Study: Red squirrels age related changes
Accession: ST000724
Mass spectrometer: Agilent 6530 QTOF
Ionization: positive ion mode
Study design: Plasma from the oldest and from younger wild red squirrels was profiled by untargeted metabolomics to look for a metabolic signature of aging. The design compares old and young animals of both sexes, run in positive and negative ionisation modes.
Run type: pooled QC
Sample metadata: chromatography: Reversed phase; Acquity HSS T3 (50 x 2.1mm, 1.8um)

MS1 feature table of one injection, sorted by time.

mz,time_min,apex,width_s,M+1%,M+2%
377.300,22.96,3.0e3,4,-,-
923.667,22.96,3.0e3,3,-,-
687.485,22.96,3.0e3,3,-,-
346.260,22.96,2.9e3,5,-,-
480.346,22.96,2.7e3,6,-,-
588.396,22.96,2.7e3,4,-,-
481.354,22.96,2.6e3,4,-,-
857.749,22.96,2.5e3,5,-,-
782.561,22.96,2.4e3,3,-,-
534.385,22.96,2.3e3,5,-,-
678.478,22.96,2.3e3,3,-,-
544.343,22.97,1.1e4,4,-,-
383.311,22.97,1.1e4,3,22,-
471.362,22.97,1.0e4,3,33,-
337.269,22.97,9.3e3,3,28,-
559.417,22.97,8.9e3,2,-,-
614.439,22.97,8.5e3,3,-,-
736.459,22.97,7.8e3,2,-,-
625.583,22.97,7.6e3,2,48,-
515.390,22.97,7.6e3,3,-,-
451.240,22.97,6.9e3,4,37,-
806.557,22.97,6.7e3,3,51,-
410.214,22.97,5.4e3,3,-,-
856.567,22.97,5.3e3,4,51,-
832.553,22.97,5.1e3,5,53,-
808.574,22.97,4.6e3,4,-,-
265.251,22.97,4.4e3,3,-,-
870.570,22.97,4.2e3,4,56,-
896.564,22.97,3.9e3,5,60,-
769.477,22.97,3.7e3,3,58,-
597.428,22.97,3.6e3,3,-,-
405.235,22.97,3.4e3,5,-,-
880.571,22.97,3.3e3,4,64,-
804.549,22.97,3.3e3,5,54,-
632.449,22.97,3.1e3,3,-,-
323.226,22.97,2.9e3,4,-,-
591.444,22.97,2.8e3,5,-,-
728.481,22.97,2.7e3,3,-,-
683.441,22.97,2.7e3,4,-,-
876.550,22.97,2.6e3,8,-,-
565.511,22.97,2.6e3,3,-,-
644.424,22.97,2.4e3,5,-,-
862.570,22.97,2.4e3,5,-,-
826.534,22.97,2.3e3,4,-,-
167.069,22.97,2.3e3,12,-,-
541.379,22.97,2.3e3,5,-,-
834.532,22.98,1.3e4,3,52,-
427.339,22.98,8.3e3,2,-,-
642.379,22.98,7.5e3,2,-,-
384.205,22.98,6.6e3,6,37,26
872.599,22.98,5.1e3,3,-,-
511.365,22.98,3.4e3,4,-,-
589.430,22.98,2.7e3,5,-,-
892.565,22.98,2.5e3,4,59,-
436.807,22.98,1.3e4,3,54,-
571.878,22.98,3.6e3,2,-,-
883.575,22.98,2.3e3,5,88,-
295.678,22.99,1.2e4,4,32,-
349.272,23.00,5.7e3,6,-,-
333.281,23.00,5.2e3,3,-,-
389.200,23.00,4.2e3,7,-,-
304.664,23.00,2.8e3,4,52,-
557.384,23.00,2.6e3,4,-,-
243.211,23.01,6.7e3,3,-,-
566.414,23.01,3.2e3,7,-,-
312.222,23.02,1.1e4,3,48,-
181.121,23.02,2.4e3,3,-,-
281.664,23.03,2.5e3,10,-,-
537.320,23.03,4.2e3,2,-,-
619.474,23.03,2.8e3,3,-,-
407.313,23.04,4.0e3,8,-,-
600.410,23.04,3.8e3,4,-,-
613.437,23.04,3.3e3,6,-,-
587.395,23.04,2.9e3,3,-,-
213.639,23.04,2.5e3,7,-,-
144.065,23.04,2.5e3,6,-,-
619.295,23.04,2.4e3,11,-,-
643.287,23.04,2.4e3,12,-,-
309.211,23.05,7.2e3,4,-,-
350.239,23.05,5.5e3,2,-,-
626.432,23.05,4.1e3,4,32,-
790.558,23.05,4.0e3,5,-,-
650.424,23.05,3.7e3,4,69,-
133.930,23.05,3.5e3,13,-,-
461.331,23.05,3.2e3,4,-,-
625.436,23.05,2.9e3,6,-,-
185.111,23.05,2.8e3,5,-,-
468.356,23.05,2.7e3,5,-,-
351.277,23.05,2.6e3,4,-,-
214.988,23.05,2.6e3,22,-,-
647.943,23.05,2.6e3,3,-,-
144.969,23.05,2.5e3,12,-,-
175.623,23.05,2.4e3,3,-,-
335.256,23.06,8.1e3,4,-,-
423.308,23.06,6.4e3,3,29,-
368.210,23.06,6.2e3,3,-,-
606.402,23.06,6.0e3,3,60,-
469.359,23.06,5.6e3,4,-,-
628.412,23.06,4.9e3,4,78,-
393.232,23.06,4.9e3,3,-,-
